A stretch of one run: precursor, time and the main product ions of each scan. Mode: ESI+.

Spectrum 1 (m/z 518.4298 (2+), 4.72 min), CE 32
72.0809:37 84.0444:42 84.0808:36 86.0967:37 105.0669:29 110.0716:92 129.1021:35 130.0492:30 136.0769:21 147.0771:52 156.0781:19 213.1238:39 234.1087:100 257.1144:20

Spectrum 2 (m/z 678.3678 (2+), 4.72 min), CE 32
110.0714:17 129.1024:17 130.0502:5 147.0766:6 201.1236:21 229.1179:6 234.1082:6 266.1613:6 343.1609:8 414.1985:7 564.3069:4 669.8596:5 678.3683:100 829.4541:5

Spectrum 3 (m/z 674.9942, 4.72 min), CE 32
70.0659:59 84.0445:62 84.0801:50 110.0714:100 129.1035:61 215.8365:48 265.2584:40 406.2131:42 539.5932:40

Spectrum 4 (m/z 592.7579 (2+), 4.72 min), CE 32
84.0443:27 84.0809:42 87.0550:11 101.0714:16 110.0716:100 129.1024:74 130.0504:25 136.0760:45 147.0764:27 195.0874:21 209.0922:11 588.5421:16 713.8586:22 714.3629:15

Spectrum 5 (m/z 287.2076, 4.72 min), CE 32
54.9118:53 70.0646:49 84.0439:52 102.0552:100 182.1555:93 184.9944:78 278.3059:59

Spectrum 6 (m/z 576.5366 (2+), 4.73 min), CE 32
84.0446:34 84.0810:33 86.0966:14 101.0709:14 110.0716:100 111.0757:13 129.1030:48 129.3180:9 136.0767:29 147.0777:14 187.1461:20 201.1230:10 234.1084:11 240.1342:11

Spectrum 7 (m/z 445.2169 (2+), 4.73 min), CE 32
72.0808:100 84.0445:41 84.0807:24 102.0549:22 110.0714:21 118.0859:18 129.1018:73 239.1527:20 240.1359:25 337.1524:21 355.1619:43 361.2057:17 472.2424:20 754.3291:16

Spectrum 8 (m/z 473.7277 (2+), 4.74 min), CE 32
72.0809:59 84.0446:27 102.0551:38 118.0867:19 124.0395:23 129.1025:56 141.0661:78 159.0767:100 187.0720:67 239.1505:20 240.1338:25 361.2089:25 380.6943:21 760.3882:31

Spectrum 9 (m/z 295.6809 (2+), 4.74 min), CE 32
84.0447:24 84.0808:57 86.0964:28 120.0811:63 166.0865:74 182.0457:19 231.1135:52 242.1716:40 250.1668:29 264.1652:76 264.6682:20 277.1187:73 295.6812:100 306.2066:39

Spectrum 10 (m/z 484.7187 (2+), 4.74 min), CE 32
72.0810:18 84.0446:10 102.0551:12 110.0714:6 124.0397:9 129.1027:10 141.0660:24 159.0767:28 187.0723:13 324.0809:12 391.6859:13 435.1912:13 484.7191:100 782.3646:16

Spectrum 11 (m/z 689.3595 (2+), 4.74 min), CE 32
110.0715:18 129.1023:14 173.1289:11 183.1134:14 201.1239:26 296.1981:12 584.6023:16 584.9309:16 585.2606:7 622.2958:8 689.3591:100 876.3939:49 876.8936:37 877.3926:18

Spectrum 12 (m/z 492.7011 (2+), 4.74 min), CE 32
72.0808:24 84.0444:9 102.0552:8 141.0660:12 159.0766:13 187.0714:8 342.1561:17 350.1355:13 376.6518:11 399.6694:18 434.1609:12 443.1667:36 443.6691:11 492.7016:100

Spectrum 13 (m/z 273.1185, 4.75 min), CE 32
158.0199:1 160.0346:2 188.8961:1 202.8727:1 202.9119:8 215.9127:1 216.0483:7 216.8939:1 218.8688:2 230.9086:3 240.8914:2 258.9001:10 273.1191:100

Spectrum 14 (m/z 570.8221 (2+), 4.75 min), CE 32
84.0808:11 86.0966:15 110.0716:36 129.1024:19 130.0862:6 147.1130:6 201.1235:40 229.1186:8 266.1620:8 343.1628:6 561.8170:7 562.3168:8 570.8228:100 614.3597:7

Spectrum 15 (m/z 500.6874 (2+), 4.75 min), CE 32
72.0810:68 84.0451:36 84.0808:50 102.0552:31 110.0717:51 129.1020:38 141.0659:43 159.0762:54 187.0720:42 273.1193:78 442.1470:32 451.1489:26 491.6827:33 500.6884:100

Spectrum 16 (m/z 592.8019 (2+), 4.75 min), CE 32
84.0445:25 84.0810:41 101.0709:16 110.0716:96 129.1025:62 130.0506:27 136.0764:39 147.0765:22 201.1227:14 471.2365:16 588.2894:23 588.5423:20 592.7983:100 713.8593:18

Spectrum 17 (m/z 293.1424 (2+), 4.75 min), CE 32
70.0651:20 84.0444:26 110.0714:79 120.0809:100 213.0981:49 223.0827:22 230.1296:23 231.1134:85 232.6249:48 235.1188:29 258.1251:17 284.1362:46 284.6385:21 310.1504:42

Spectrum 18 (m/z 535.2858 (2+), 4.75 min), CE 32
84.0448:13 84.0809:57 86.0964:20 98.0969:15 110.0714:43 112.1121:50 129.1029:42 129.1382:37 203.1029:100 407.2928:30 419.3395:14 461.3424:19 517.4118:23 867.4651:31

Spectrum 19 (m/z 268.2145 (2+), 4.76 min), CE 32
58.0655:22 81.0700:100 84.0808:33 99.0805:81 112.1121:69 129.1397:22 182.0577:25 201.6601:43 210.0527:57 210.1727:34 219.1393:21 259.7033:36 268.2148:94 419.3412:27

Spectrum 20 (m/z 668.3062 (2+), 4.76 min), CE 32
101.0714:23 110.0720:45 129.1018:34 141.0664:24 159.0772:29 175.0729:17 187.0716:25 193.0817:35 216.0985:24 303.1326:19 652.9643:24 659.3005:23 668.3036:100 928.4352:19

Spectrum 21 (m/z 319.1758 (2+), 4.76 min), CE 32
84.0446:12 85.0284:9 110.0718:19 130.0502:15 232.1574:8 246.1547:22 246.6566:7 255.1599:10 269.1592:8 287.1697:10 296.1725:42 296.6747:17 310.1698:11 319.1785:100

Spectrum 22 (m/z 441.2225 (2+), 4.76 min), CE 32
84.0448:60 84.0810:53 86.0964:64 88.0395:26 101.0707:22 102.0554:31 110.0719:94 129.1026:60 130.0503:67 136.0762:67 147.0764:100 201.1240:95 474.2672:20 512.2869:24

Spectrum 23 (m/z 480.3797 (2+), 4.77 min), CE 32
84.0446:10 84.0809:35 88.0396:28 104.0531:20 106.0502:11 110.0716:57 129.1025:40 133.0610:29 195.0878:14 207.1379:10 244.0929:12 436.5323:11 474.8789:10 480.3784:100

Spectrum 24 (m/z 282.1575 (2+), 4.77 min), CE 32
110.0716:35 227.1483:16 241.1446:39 241.6432:13 250.1497:84 250.6483:23 253.8785:12 259.1549:94 259.6573:22 273.1531:25 282.1578:100 284.0314:13 285.0115:17 300.0622:98

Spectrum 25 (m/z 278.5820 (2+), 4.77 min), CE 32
62.4066:14 72.9373:16 84.9603:15 91.9809:15 104.8625:14 110.0711:16 120.0809:15 149.0234:100 225.0711:16 234.0750:64 235.1236:33 236.8793:15 264.9734:18 318.2579:15

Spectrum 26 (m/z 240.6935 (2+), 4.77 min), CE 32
72.0809:83 165.1340:52 174.1396:28 214.1706:83 214.6722:22 222.6820:29 223.1745:100 223.6766:20 226.0473:18 227.0195:55 228.9994:47 243.0201:21 391.2930:28 409.3086:66

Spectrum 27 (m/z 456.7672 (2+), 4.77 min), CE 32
70.0653:17 72.0811:28 84.0446:19 84.0808:36 86.0961:49 110.0715:92 116.0713:19 129.1026:61 141.0663:21 147.1137:18 158.0933:33 186.0876:30 229.1560:26 456.7625:100

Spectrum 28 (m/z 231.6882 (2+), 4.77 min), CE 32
72.0810:14 85.0285:71 86.0965:83 87.1003:42 88.1037:12 116.0708:72 117.0743:73 118.0754:100 165.1331:9 173.0813:24 183.9115:11 214.1696:14 223.1731:9 391.2948:14

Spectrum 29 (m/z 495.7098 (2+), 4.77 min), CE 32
70.0651:20 72.0811:31 84.0446:17 84.0808:18 86.0967:12 110.0714:100 129.1022:21 130.0500:11 136.0770:16 147.0761:15 273.1347:9 301.1292:9 355.1591:9 495.7117:26

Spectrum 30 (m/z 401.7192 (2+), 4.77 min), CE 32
72.0809:23 84.0444:13 84.0807:12 86.0966:21 91.0545:15 110.0712:15 119.0492:18 129.1023:20 136.0756:100 147.0443:11 332.1989:12 397.6763:11 481.2186:61 481.5538:27

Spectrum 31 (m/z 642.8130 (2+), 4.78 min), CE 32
110.0715:100 129.1023:26 169.0973:10 186.1232:26 201.1230:10 214.1189:11 215.7622:10 302.7932:11 371.0979:8 407.7646:9 576.3041:8 590.2793:8 636.3120:15 636.6440:9

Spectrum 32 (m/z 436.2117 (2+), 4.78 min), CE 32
70.0656:29 72.0811:66 84.0446:42 84.0810:58 86.0964:22 101.0720:16 102.0552:15 110.0714:100 129.1029:64 201.1241:19 226.1189:16 302.7849:31 337.1531:52 436.2061:18

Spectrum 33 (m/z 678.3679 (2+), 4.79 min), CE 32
110.0713:50 129.1025:22 152.6707:8 183.1103:7 196.1126:8 201.1250:12 678.3696:100

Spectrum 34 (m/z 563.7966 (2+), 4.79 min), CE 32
84.0447:31 84.0806:29 86.0967:41 110.0717:100 129.1023:31 130.0499:18 136.0765:21 147.0766:24 187.1444:14 195.0865:11 201.1232:10 234.1218:15 249.1725:11 559.0125:9

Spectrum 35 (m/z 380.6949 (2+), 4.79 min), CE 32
72.0807:10 84.0807:24 86.0965:59 88.0392:20 110.0713:47 129.1022:33 141.1030:12 201.1236:100 232.0959:17 322.1245:9 399.7421:9 448.2502:11 456.7640:20 457.2604:34

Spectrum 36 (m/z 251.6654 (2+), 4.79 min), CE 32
84.0445:16 84.0809:38 86.0965:100 102.0552:5 129.0661:11 129.1020:17 130.0865:62 130.1076:5 138.0528:81 147.1128:61 154.0840:45 197.1287:30 215.1394:7 260.1957:12

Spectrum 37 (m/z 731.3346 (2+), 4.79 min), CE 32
110.0715:40 129.1024:10 136.0758:5 147.0766:5 228.1118:6 234.1082:6 273.1348:16 301.1298:20 565.2471:6 602.2258:5 614.7815:5 722.3357:5 731.3377:100 1161.5414:5

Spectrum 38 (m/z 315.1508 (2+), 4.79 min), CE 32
110.0714:37 225.1495:29 234.1546:43 234.6546:16 243.1609:23 257.1570:22 266.1632:19 274.1375:12 283.1419:33 292.1476:41 292.6493:11 301.0599:22 306.1457:30 315.1499:100

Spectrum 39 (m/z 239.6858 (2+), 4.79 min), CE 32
58.0655:14 112.1123:9 157.1179:6 166.1231:10 199.1468:9 213.1621:55 213.6636:13 222.1673:100 222.6689:25 225.0424:10 230.6807:25 231.1763:14 239.6859:9 421.3053:9

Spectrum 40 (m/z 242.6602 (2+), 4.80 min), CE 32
84.0444:15 84.0809:81 86.0965:100 104.1071:22 129.0669:14 129.1019:16 130.0867:60 147.1127:46 183.9125:96 196.9210:17 197.1298:27 201.9234:30 227.9385:36 228.9994:23

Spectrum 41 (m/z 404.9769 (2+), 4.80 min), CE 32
84.0810:35 86.0966:39 110.0715:100 112.1123:25 114.0551:15 129.1024:44 156.0769:36 158.0921:11 209.1282:13 227.1391:53 383.7114:18 404.9759:23 454.9254:23 455.2589:16

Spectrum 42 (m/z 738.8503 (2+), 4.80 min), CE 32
110.0703:13 129.1029:15 145.6569:10 695.2930:41 738.8585:100

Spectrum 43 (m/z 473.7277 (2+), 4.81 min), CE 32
72.0809:76 84.0448:38 84.0806:36 102.0554:35 110.0716:36 118.0869:22 129.1022:84 141.0665:71 159.0764:100 187.0718:80 240.1375:26 361.2072:22 473.7323:21 760.3851:24

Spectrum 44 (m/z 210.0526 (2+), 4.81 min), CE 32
105.9350:13 107.9504:12 129.6569:14 149.9614:26 179.0427:24 182.0576:100 183.9123:22 188.0461:36 192.1032:28 197.0527:22 197.9257:14 201.6595:17 217.1501:12 342.2422:12

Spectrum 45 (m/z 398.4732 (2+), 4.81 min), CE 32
84.0446:13 84.0807:31 86.0962:60 87.0546:16 88.0392:28 110.0716:100 129.1028:49 136.0755:14 156.0771:43 201.1236:89 454.9223:31 455.2622:39 455.5907:18 499.2709:13

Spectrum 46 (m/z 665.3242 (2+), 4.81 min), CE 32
101.0709:4 129.1025:9 209.0557:4 227.0661:8 284.0870:6 337.1492:3 355.1631:7 383.1549:4 477.2401:5 576.3099:7 665.3239:100 691.3371:9 819.4324:7 947.5033:4

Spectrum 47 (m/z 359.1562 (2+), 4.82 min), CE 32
70.0652:37 72.0809:55 84.0444:44 88.0396:47 102.0553:37 112.0874:26 130.0502:29 140.0346:23 148.0606:24 152.0708:37 213.1231:32 239.1025:30 257.1139:48 433.2029:100

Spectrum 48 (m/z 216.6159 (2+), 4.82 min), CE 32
86.0965:61 110.0714:100 136.0758:42 138.0664:10 156.0777:7 165.0548:8 166.0612:8 186.9686:6 202.9635:10 203.0160:8 251.1508:10 273.1341:8 301.1300:12 319.1402:30

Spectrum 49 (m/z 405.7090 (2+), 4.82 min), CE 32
84.0812:41 86.0964:52 87.0554:13 110.0715:100 112.1113:19 114.0554:13 129.1026:44 136.0889:23 156.0770:36 227.1396:49 383.7135:54 384.2153:17 454.9238:19 455.2599:12

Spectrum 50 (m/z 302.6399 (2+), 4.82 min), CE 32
85.0289:100 90.0549:75 110.0716:87 114.1300:44 133.0979:42 226.0865:39 284.1045:56 288.9305:79 301.1310:84

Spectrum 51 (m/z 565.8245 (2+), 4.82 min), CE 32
84.0444:27 84.0807:33 86.0962:18 101.0725:15 110.0721:38 129.1025:100 130.0504:33 147.0768:58 234.1091:48 240.1387:16 270.1077:21 327.1301:19 444.7639:16 565.8246:68

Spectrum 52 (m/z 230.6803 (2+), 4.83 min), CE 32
69.0700:2 70.0653:7 71.0686:4 86.0965:55 87.1002:40 116.0707:100 117.0742:82 118.0761:6 222.1671:2

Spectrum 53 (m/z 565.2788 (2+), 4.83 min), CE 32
84.0443:40 84.0810:43 86.0968:28 101.0713:20 110.0719:72 129.1025:100 130.0497:42 147.0762:71 217.0825:19 234.1071:57 240.1325:16 270.1075:20 327.1302:27 565.2830:48

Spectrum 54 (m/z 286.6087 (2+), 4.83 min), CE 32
88.0393:16 110.0715:49 130.0654:100 159.0916:18 170.0604:17 188.0706:47 206.0924:33 225.0982:15 246.0872:18 253.0932:46 254.6002:13 255.0949:12 263.6059:61 264.1070:13

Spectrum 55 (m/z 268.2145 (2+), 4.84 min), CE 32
81.0700:100 84.0809:31 98.0963:16 99.0806:71 112.1122:63 129.1391:19 201.6590:44 210.0531:31 210.1734:34 250.6961:16 259.6997:26 268.2145:77 291.2081:23 419.3344:27

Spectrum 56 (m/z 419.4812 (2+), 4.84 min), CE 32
60.0448:17 72.0808:60 73.0841:16 84.0804:39 87.0551:22 88.0382:18 110.0716:100 129.1028:29 181.5920:17 186.1251:29 215.8010:19 302.7504:18 302.8211:22

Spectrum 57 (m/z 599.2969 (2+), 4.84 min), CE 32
110.0715:45 127.0867:12 141.1024:16 169.0972:15 186.1238:72 214.1185:26 243.1089:9 492.7412:8 546.7761:8 590.2933:10 590.7874:10 599.2979:100 885.4071:10 984.4770:18

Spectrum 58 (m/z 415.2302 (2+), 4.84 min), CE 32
70.0652:8 72.0810:8 84.0445:11 86.0966:6 185.0920:18 222.6568:9 230.6346:6 287.1770:14 336.6750:41 337.1771:9 358.6880:9 393.2168:100 393.7181:30 415.2304:56

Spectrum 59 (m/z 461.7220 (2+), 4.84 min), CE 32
70.0291:18 72.0809:100 84.0448:11 84.0806:14 110.0725:18 129.1021:21 145.0612:14 173.0571:18 210.1111:11 226.1178:27 244.1301:15 452.7174:21 461.7280:11 633.3031:15

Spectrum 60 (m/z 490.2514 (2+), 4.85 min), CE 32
70.0651:29 72.0812:38 84.0448:30 84.0804:33 86.0963:25 110.0715:84 129.1024:100 130.1055:23 239.1507:32 240.1487:38 241.1361:26 356.1627:20 472.2612:49 473.2434:39

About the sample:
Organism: Homo sapiens
Instrument: Thermo Q Exactive HF-X Orbitrap
Material: seminal plasma
Clinical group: low semen quality
Birth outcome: Live birth
Run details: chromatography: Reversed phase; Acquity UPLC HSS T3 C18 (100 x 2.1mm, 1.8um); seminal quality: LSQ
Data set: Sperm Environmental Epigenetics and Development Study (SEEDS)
